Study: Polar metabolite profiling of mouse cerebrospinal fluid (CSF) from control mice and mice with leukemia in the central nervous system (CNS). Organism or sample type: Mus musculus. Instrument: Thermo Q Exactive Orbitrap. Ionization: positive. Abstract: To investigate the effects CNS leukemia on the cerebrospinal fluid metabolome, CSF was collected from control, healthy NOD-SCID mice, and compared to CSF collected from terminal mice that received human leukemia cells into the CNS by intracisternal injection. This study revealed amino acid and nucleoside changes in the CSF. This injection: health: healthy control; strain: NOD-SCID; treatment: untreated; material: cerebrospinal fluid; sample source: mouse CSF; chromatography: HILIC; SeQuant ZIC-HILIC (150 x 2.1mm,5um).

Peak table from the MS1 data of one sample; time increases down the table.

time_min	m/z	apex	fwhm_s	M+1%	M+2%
0.31	88.076	1.4e6	12	-	-
0.36	233.914	1.4e5	34	-	-
0.49	300.169	2.2e5	64	-	-
0.49	98.071	1.3e5	25	-	-
0.86	130.159	2.2e6	13	-	-
0.88	272.137	1.8e5	81	-	-
0.88	132.149	1.4e5	79	-	-
1.06	130.159	1.9e6	45	-	-
1.20	102.128	1.0e6	39	-	-
1.39	124.087	9.5e5	10	-	-
1.55	124.087	9.2e5	26	-	-
1.61	328.199	2.9e5	11	61	-
1.64	491.795	3.0e5	16	71	-
1.66	628.193	1.2e6	11	65	39
1.66	702.211	1.0e6	13	65	44
1.66	357.213	9.8e5	10	36	-
1.66	379.208	8.9e5	10	43	-
1.66	323.527	7.5e5	10	58	-
1.66	850.248	6.0e5	13	-	-
1.66	309.523	4.2e5	10	52	-
1.66	441.787	3.6e5	16	61	-
1.66	294.860	3.3e5	11	59	-
1.66	508.187	2.5e5	8	-	-
1.66	513.790	1.8e5	13	-	-
1.66	190.071	1.6e5	6	-	-
1.66	757.409	1.2e5	10	-	-
1.69	554.174	1.1e6	11	41	32
1.69	484.787	1.1e6	13	51	-
1.69	776.229	8.1e5	11	72	52
1.69	371.100	7.4e5	11	-	-
1.69	463.782	6.3e5	14	-	-
1.69	851.249	5.6e5	14	69	48
1.69	463.129	4.9e5	11	-	-
1.69	441.768	4.9e5	10	48	-
1.69	480.156	4.4e5	11	35	-
1.69	924.268	3.9e5	14	92	80
1.69	582.206	3.6e5	8	-	-
1.69	297.082	3.6e5	10	-	-
1.69	391.761	3.6e5	13	-	-
1.69	223.063	3.4e5	11	-	-
1.69	389.111	3.3e5	8	-	-
1.69	464.130	2.6e5	8	-	-
1.69	445.119	2.5e5	11	-	-
1.69	202.107	2.1e5	10	-	-
1.69	656.224	2.0e5	8	-	-
1.69	657.224	1.9e5	8	-	-
1.69	730.242	1.7e5	8	-	-
1.69	275.513	1.6e5	11	-	-
1.69	74.099	1.5e5	18	-	-
1.72	322.193	1.3e6	11	37	-
1.72	468.973	5.6e5	10	-	-
1.72	610.182	3.2e5	14	53	-
1.72	413.268	2.3e5	8	-	-
1.72	536.165	2.3e5	10	-	-
1.72	506.331	2.3e5	8	-	-
1.72	344.225	1.9e5	10	-	-
1.72	804.261	1.5e5	8	-	-
1.74	119.085	1.8e6	6	-	-
1.74	312.229	1.6e6	14	-	-
1.74	416.242	8.5e5	8	-	-
1.74	699.404	5.5e5	18	46	-
1.74	336.724	4.6e5	14	-	-
1.74	412.766	2.4e5	10	-	-
1.74	488.358	1.8e5	10	-	-
1.74	408.367	1.5e5	11	-	-
1.74	426.320	1.2e5	6	-	-
1.77	498.099	2.3e6	14	22	11
1.77	340.260	1.9e6	13	21	-
1.77	599.389	1.7e6	13	37	-
1.77	465.342	1.6e6	11	24	-
1.77	564.242	1.6e6	14	38	-
1.77	74.095	9.8e5	16	-	-
1.77	98.984	9.3e5	14	-	-
1.77	563.245	5.6e5	11	-	-
1.77	514.296	5.3e5	14	-	-
1.77	362.758	5.0e5	14	43	-
1.77	335.010	4.8e5	10	-	-
1.77	399.250	4.8e5	13	-	-
1.77	885.323	3.5e5	13	-	-
1.77	684.200	3.4e5	11	47	-
1.77	434.274	3.2e5	16	-	-
1.77	477.379	3.1e5	8	-	-
1.77	372.200	2.9e5	11	-	-
1.77	478.300	2.7e5	11	-	-
1.77	262.143	2.4e5	11	-	-
1.77	758.218	1.4e5	8	-	-
1.80	474.232	1.4e6	14	30	-
1.80	275.112	1.2e6	14	-	-
1.80	485.268	9.1e5	13	-	-
1.80	211.109	8.5e5	14	-	-
1.80	304.174	7.4e5	13	-	-
1.80	430.242	7.3e5	17	-	-
1.80	785.307	6.3e5	13	-	-
1.80	449.314	5.7e5	11	-	-
1.80	773.491	5.6e5	9	-	-
1.80	643.378	5.1e5	13	32	-
1.80	505.410	4.8e5	11	-	-
1.80	327.007	4.4e5	13	-	-
1.80	406.242	4.0e5	14	-	-
1.80	468.388	3.7e5	16	-	-
1.80	193.138	3.3e5	13	-	-
1.80	278.184	2.9e5	14	-	-
1.80	277.179	2.8e5	14	-	-
1.80	408.221	2.5e5	10	-	-
1.80	428.299	2.5e5	8	-	-
1.80	457.237	2.4e5	11	-	-
1.80	512.414	1.8e5	11	-	-
1.82	281.137	1.4e6	13	-	-
1.82	768.535	1.3e6	9	60	-
1.82	392.253	1.1e6	14	-	-
1.82	458.233	1.1e6	13	23	37
1.82	437.192	1.1e6	11	-	-
1.82	437.311	9.2e5	11	-	-
1.82	434.311	8.1e5	8	-	-
1.82	494.938	8.0e5	11	-	-
1.82	685.388	7.6e5	13	-	-
1.82	393.258	7.3e5	13	-	-
1.82	425.009	6.8e5	9	-	-
1.82	135.080	6.3e5	14	-	-
1.82	140.011	6.1e5	14	-	-
1.82	398.240	5.9e5	11	-	-
1.82	445.051	5.9e5	8	-	-
1.82	409.280	4.7e5	13	-	-
1.82	421.287	4.6e5	8	-	-
1.82	438.971	4.4e5	11	-	-
1.82	376.233	4.3e5	14	-	-
1.82	518.274	3.8e5	11	-	-
1.82	378.967	3.7e5	11	-	-
1.82	449.306	3.7e5	11	-	-
1.82	393.264	3.3e5	8	-	-
1.82	322.294	3.2e5	9	-	-
1.82	464.283	3.0e5	18	-	-
1.82	404.206	2.4e5	13	-	-
1.82	469.326	1.9e5	8	-	-
1.82	424.362	1.8e5	13	-	-
1.85	119.085	2.3e6	9	-	-
1.85	268.174	1.5e6	16	-	-
1.85	866.038	1.4e6	11	43	-
1.85	343.198	1.1e6	16	-	-
1.85	530.071	1.1e6	16	-	-
1.85	473.263	9.6e5	14	50	-
1.85	446.216	7.9e5	13	-	-
1.85	441.206	6.9e5	11	-	-
1.85	406.999	6.6e5	9	-	-
1.85	429.190	5.5e5	11	-	-
1.85	490.306	5.3e5	14	-	-
1.85	293.174	4.3e5	9	-	-
1.85	159.065	4.0e5	9	-	-
1.85	308.278	3.5e5	9	-	-
1.85	599.353	3.4e5	11	-	-
1.85	442.337	3.3e5	8	-	-
1.85	332.206	3.2e5	9	-	-
1.85	288.155	2.9e5	8	-	-
1.85	352.247	2.8e5	9	-	-
1.85	368.242	2.6e5	8	-	-
1.85	295.117	2.5e5	10	-	-
1.85	226.180	2.2e5	14	-	-
1.88	474.248	1.8e6	14	20	-
1.88	319.226	1.5e6	9	18	-
1.88	382.294	1.4e6	8	25	31
1.88	448.232	1.1e6	9	-	-
1.88	290.170	1.1e6	9	-	-
1.88	254.174	7.2e5	9	-	-
1.88	434.083	6.5e5	6	-	-
1.88	256.263	6.5e5	13	-	-
1.88	374.203	5.8e5	8	-	-
1.88	536.211	5.8e5	11	-	-
1.88	431.206	5.6e5	11	-	-
1.88	380.278	5.4e5	6	-	-
1.88	149.066	5.1e5	8	-	-
1.88	329.004	5.1e5	14	-	-
1.88	340.247	5.1e5	5	-	-
1.88	265.179	4.8e5	8	-	-
1.88	279.180	4.8e5	6	-	-
1.88	396.273	4.7e5	9	-	-
1.88	376.175	4.6e5	13	-	-
1.88	302.170	4.4e5	9	-	-
1.88	321.241	4.2e5	11	-	-
1.88	277.200	3.8e5	8	-	-
1.88	255.122	3.7e5	6	-	-
1.88	171.138	3.7e5	8	-	-
1.88	358.222	3.6e5	9	-	-
1.88	354.263	3.6e5	6	-	-
1.88	237.112	3.5e5	6	-	-
1.88	337.236	3.2e5	9	-	-
1.88	298.200	2.8e5	6	-	-
1.88	277.236	2.6e5	6	-	-
1.88	366.299	2.2e5	11	-	-
1.88	328.211	2.2e5	6	-	-
1.90	476.263	2.5e6	11	38	-
1.90	270.242	1.5e6	11	17	-
1.90	337.104	1.1e6	13	-	-
1.90	395.035	7.0e5	11	-	-
1.90	123.080	4.4e5	8	-	-
1.90	398.289	3.8e5	11	-	-
1.90	186.185	3.6e5	9	-	-
1.90	342.263	3.6e5	11	-	-
1.90	783.516	3.3e5	11	-	-
1.90	249.205	3.2e5	9	-	-
1.90	279.158	2.8e5	11	-	-
1.93	192.138	2.1e6	11	-	-
1.93	228.195	1.7e6	19	-	-
1.93	202.118	1.4e6	9	-	-
1.93	191.164	1.2e6	8	-	-
1.93	366.234	1.2e6	6	-	-
1.93	284.221	1.0e6	11	-	-
1.93	571.958	9.1e5	8	-	-
1.93	209.153	8.2e5	8	-	-
1.93	284.185	7.6e5	6	-	-
1.93	309.226	6.9e5	8	-	-
1.93	302.195	5.9e5	11	-	-
1.93	567.002	5.8e5	6	-	-
1.93	218.138	5.8e5	11	-	-
1.93	205.158	5.4e5	9	-	-
1.93	551.974	5.1e5	6	-	-
1.93	310.221	5.0e5	8	-	-
1.93	101.060	4.3e5	6	-	-
1.93	295.189	4.2e5	9	-	-
1.93	308.104	4.2e5	6	-	-
1.93	422.273	3.9e5	8	-	-
1.93	140.107	3.4e5	9	-	-
1.93	144.102	2.8e5	8	-	-
1.95	274.110	2.4e6	8	-	-
1.95	361.094	1.5e6	9	-	-
1.95	398.099	1.5e6	9	-	-
1.95	244.185	9.7e5	16	-	-
1.95	549.977	9.3e5	9	-	-
1.95	365.300	8.2e5	11	-	-
1.95	235.154	7.8e5	6	-	-
1.98	234.133	2.3e6	8	-	-
1.98	300.216	1.8e6	19	-	-
1.98	378.986	1.7e6	8	-	-
1.98	238.062	1.5e6	19	-	-
1.98	560.265	1.1e6	8	-	-
1.98	504.263	7.8e5	6	-	-
1.98	490.242	7.4e5	6	-	-
2.01	239.995	2.2e6	17	-	-
2.01	173.081	1.9e6	11	-	-
2.01	564.357	1.3e6	11	-	-
2.01	298.101	1.1e6	13	-	-
2.01	674.325	1.0e6	6	-	-
2.01	548.264	1.0e6	6	-	-
2.01	314.216	8.5e5	11	-	-
2.01	129.065	5.2e5	11	-	-
2.03	129.070	1.8e6	21	-	-
2.03	252.078	1.3e6	27	-	-
2.03	153.070	1.3e6	19	-	-
2.03	242.174	1.3e6	13	-	-
2.06	116.062	1.8e6	21	-	-
2.06	632.297	1.7e6	13	-	-
2.09	360.201	2.5e6	10	-	-
2.09	221.169	1.9e6	19	-	-
2.09	167.007	1.9e6	16	-	-
2.09	244.190	1.6e6	6	-	-
2.09	210.148	1.5e6	16	-	-
2.11	226.179	2.5e6	10	-	-
2.11	326.114	1.8e6	19	-	-
2.11	154.023	1.3e6	17	-	-
2.11	154.077	1.1e6	19	-	-
2.11	138.994	1.0e6	35	-	-
2.11	181.170	9.8e5	10	-	-
2.11	102.128	7.6e5	22	-	-
2.14	193.143	2.3e6	8	-	-
2.14	238.132	2.3e6	16	-	-
2.14	240.197	1.9e6	6	-	-
2.14	616.284	9.3e5	6	-	-
2.17	349.182	2.0e6	6	-	-
2.17	267.115	1.7e6	10	-	-
2.17	169.072	1.6e6	10	-	-
2.17	231.108	1.5e6	11	-	-
2.17	213.098	1.4e6	45	-	-
2.17	233.124	1.2e6	6	-	-
2.17	638.286	1.2e6	10	-	-
2.17	317.156	1.0e6	14	-	-
2.17	140.026	6.3e5	14	-	-
2.17	91.697	5.8e5	26	-	-
2.19	225.081	2.5e6	16	-	-
2.19	396.131	2.4e6	11	-	-
2.19	141.010	1.6e6	24	-	-
2.19	226.069	1.3e6	14	-	-
2.19	199.082	1.2e6	8	-	-
2.19	284.206	1.1e6	14	-	-
2.19	135.101	8.2e5	26	-	-
2.22	222.031	2.4e6	18	-	-
2.22	208.070	1.6e6	14	-	-
2.22	335.166	9.9e5	14	-	-
2.22	166.049	6.7e5	14	-	-
2.22	156.138	6.7e5	8	-	-
2.25	224.065	2.2e6	18	-	-
2.25	204.138	1.3e6	13	-	-
2.25	224.173	1.3e6	13	-	-
2.25	223.992	1.2e6	10	-	-
2.25	339.109	1.2e6	35	-	-
2.25	248.083	1.1e6	29	-	-
2.25	394.240	7.5e5	10	-	-
2.25	197.128	6.4e5	11	-	-
2.25	123.084	5.8e5	21	-	-
2.27	151.086	1.9e6	11	-	-
2.27	192.159	1.7e6	18	-	-
2.27	312.099	1.2e6	14	-	-
2.27	388.072	1.0e6	21	-	-
2.27	227.078	8.7e5	11	-	-
2.27	352.141	8.4e5	22	-	-
2.27	398.128	7.4e5	22	-	-
2.27	153.102	7.3e5	14	-	-
2.30	224.074	2.0e6	14	-	-
2.30	181.079	1.3e6	11	-	-
2.33	441.213	1.5e6	14	-	-
2.33	270.088	1.1e6	16	-	-
2.33	272.185	1.0e6	13	-	-
2.33	224.028	9.0e5	13	-	-
2.33	221.131	8.7e5	11	-	-
2.33	460.268	7.4e5	16	-	-
2.33	456.199	6.9e5	18	-	-
2.33	156.081	6.8e5	18	-	-
2.33	272.104	5.6e5	18	-	-
2.35	240.068	2.1e6	34	-	-
2.35	679.270	8.9e5	11	-	-
2.35	345.162	7.1e5	26	-	-
2.38	589.186	8.1e5	11	-	-
2.38	160.087	5.0e5	13	-	-
2.38	344.106	3.3e5	11	-	-
2.41	226.098	2.3e6	19	-	-
2.41	221.125	2.1e6	19	-	-
2.41	219.094	1.4e6	18	-	-
2.41	211.069	1.3e6	21	-	-
2.41	228.096	1.1e6	16	-	-
2.41	342.109	9.6e5	19	-	-
2.41	242.093	9.4e5	21	-	-
2.41	221.128	8.1e5	19	-	-
2.41	543.070	7.3e5	18	-	-
2.41	147.091	6.7e5	18	-	-
2.43	115.054	1.4e6	10	-	-
2.43	249.086	1.4e6	21	-	-
2.43	139.086	1.4e6	21	-	-
2.43	221.196	1.4e6	14	-	-
2.43	142.078	1.1e6	19	-	-
2.43	297.126	9.9e5	16	-	-
2.43	212.149	8.4e5	18	-	-
2.43	241.076	8.0e5	14	-	-
2.43	191.101	7.3e5	13	-	-
2.43	399.170	5.4e5	42	-	-
2.43	377.188	4.9e5	13	-	-
2.43	299.123	3.9e5	16	-	-
2.46	240.065	1.3e6	16	-	-
2.46	164.052	5.6e5	14	-	-
2.46	211.045	5.5e5	26	-	-
2.46	159.149	2.8e5	118	-	-
2.49	214.107	2.1e6	18	-	-
2.49	240.180	1.9e6	24	-	-
2.49	238.111	1.1e6	27	-	-
2.49	201.098	9.6e5	24	-	-
2.49	477.189	9.4e5	16	-	-
2.49	472.194	5.7e5	14	-	-
2.49	125.107	5.0e5	83	-	-
2.49	216.123	5.0e5	16	-	-
2.49	321.116	4.9e5	18	-	-
2.49	239.978	4.5e5	13	-	-
2.49	123.091	3.2e5	18	-	-
2.51	327.127	2.1e6	24	20	-
2.51	167.074	1.7e6	18	-	-
2.51	283.029	1.1e6	30	-	-
2.51	305.156	1.1e6	24	-	-
2.51	75.100	1.1e6	81	-	-
2.51	273.130	9.8e5	22	-	-
2.51	271.055	7.4e5	11	-	-
2.51	340.144	6.1e5	10	-	-
2.51	85.039	5.3e5	22	-	-
2.51	413.125	5.2e5	11	-	-
2.51	380.224	4.4e5	27	-	-
2.51	117.070	4.3e5	18	-	-
2.51	246.206	3.1e5	14	-	-
2.54	136.063	1.9e6	11	-	-
2.54	195.076	1.8e6	37	-	-
2.54	168.078	1.6e6	16	-	-
2.54	120.068	1.3e6	16	-	-
2.54	326.134	1.2e6	24	-	-
2.54	181.026	1.1e6	10	-	-
2.54	124.075	7.2e5	11	-	-
2.54	183.112	7.1e5	37	-	-
2.54	150.055	5.8e5	21	-	-
2.54	234.077	4.8e5	88	-	-
2.54	198.052	4.4e5	10	-	-
2.54	343.146	3.9e5	24	-	-
2.54	243.182	3.8e5	27	-	-
2.54	416.118	3.5e5	8	-	-
2.54	157.170	3.3e5	43	-	-
2.54	397.134	3.3e5	11	-	-
2.54	156.102	3.2e5	32	-	-
2.54	199.096	3.2e5	14	-	-
2.54	169.068	3.1e5	14	-	-
2.54	160.042	2.8e5	10	-	-
2.54	163.075	2.7e5	30	-	-
2.57	172.133	1.8e6	29	-	-
2.57	114.066	7.0e5	26	-	-
2.57	395.063	6.6e5	22	-	-
2.57	167.024	3.4e5	14	-	-
2.57	397.060	2.8e5	11	-	-
2.57	136.039	2.3e5	11	-	-
2.59	254.075	3.4e5	24	-	-
